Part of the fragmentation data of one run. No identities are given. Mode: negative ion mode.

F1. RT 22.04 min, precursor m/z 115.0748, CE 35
54.018 | 41; 59.012 | 59; 68.994 | 102; 71.012 | 1000; 71.049 | 152; 74.992 | 95; 115.075 | 546

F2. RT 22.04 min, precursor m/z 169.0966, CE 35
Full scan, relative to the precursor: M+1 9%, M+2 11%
67.000 | 47; 71.012 | 86; 81.951 | 57; 94.992 | 196; 125.096 | 84; 142.122 | 95; 153.091 | 67; 169.097 | 1000

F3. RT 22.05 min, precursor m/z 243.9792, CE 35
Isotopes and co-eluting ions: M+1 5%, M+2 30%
59.014 | 48; 60.008 | 1000; 63.368 | 54; 91.244 | 62; 91.854 | 54; 99.453 | 60; 102.189 | 53; 134.196 | 63; 219.807 | 67

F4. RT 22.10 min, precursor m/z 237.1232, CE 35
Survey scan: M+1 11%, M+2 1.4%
59.012 | 25; 64.075 | 20; 68.895 | 17; 77.964 | 16; 78.957 | 28; 81.993 | 17; 82.034 | 18; 166.053 | 245; 191.117 | 20; 193.133 | 158; 218.905 | 23; 237.123 | 1000

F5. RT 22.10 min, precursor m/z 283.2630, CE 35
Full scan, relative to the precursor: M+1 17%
82.913 | 17; 82.999 | 18; 166.052 | 140; 256.920 | 19; 283.263 | 1000

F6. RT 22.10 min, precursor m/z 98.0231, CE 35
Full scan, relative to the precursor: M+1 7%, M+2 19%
59.866 | 35; 62.031 | 33; 68.994 | 79; 79.329 | 34; 90.639 | 35; 98.023 | 1000

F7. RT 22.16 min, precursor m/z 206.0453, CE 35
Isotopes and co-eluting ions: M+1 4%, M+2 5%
56.994 | 43; 79.955 | 77; 166.053 | 1000; 188.938 | 56

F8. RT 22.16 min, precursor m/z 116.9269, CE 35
59.012 | 28; 60.992 | 333; 72.968 | 112; 73.028 | 219; 90.970 | 20; 99.924 | 161; 116.927 | 1000

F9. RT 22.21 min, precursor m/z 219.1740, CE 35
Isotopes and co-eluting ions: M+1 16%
78.957 | 6; 94.991 | 7; 219.174 | 1000

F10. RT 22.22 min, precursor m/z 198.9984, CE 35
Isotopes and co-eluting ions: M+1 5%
58.992 | 209; 68.994 | 252; 78.957 | 127; 128.995 | 1000; 146.986 | 136; 154.958 | 177

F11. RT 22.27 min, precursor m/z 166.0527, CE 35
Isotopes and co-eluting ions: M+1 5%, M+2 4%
68.994 | 71; 79.956 | 372; 80.963 | 31; 122.966 | 46; 140.976 | 20; 166.053 | 1000

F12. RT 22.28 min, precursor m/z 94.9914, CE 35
76.968 | 509; 94.991 | 1000

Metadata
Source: Mus musculus
Acquired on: Thermo Q Exactive Orbitrap
Material: fetal heart
Treatment: 13C-glucose infusion of dam for 3 hours
Genotype: Akita diabetic dam
Time: embryonic day 12
Health: diabetic pregnancy (hyperglycemic)
Sample: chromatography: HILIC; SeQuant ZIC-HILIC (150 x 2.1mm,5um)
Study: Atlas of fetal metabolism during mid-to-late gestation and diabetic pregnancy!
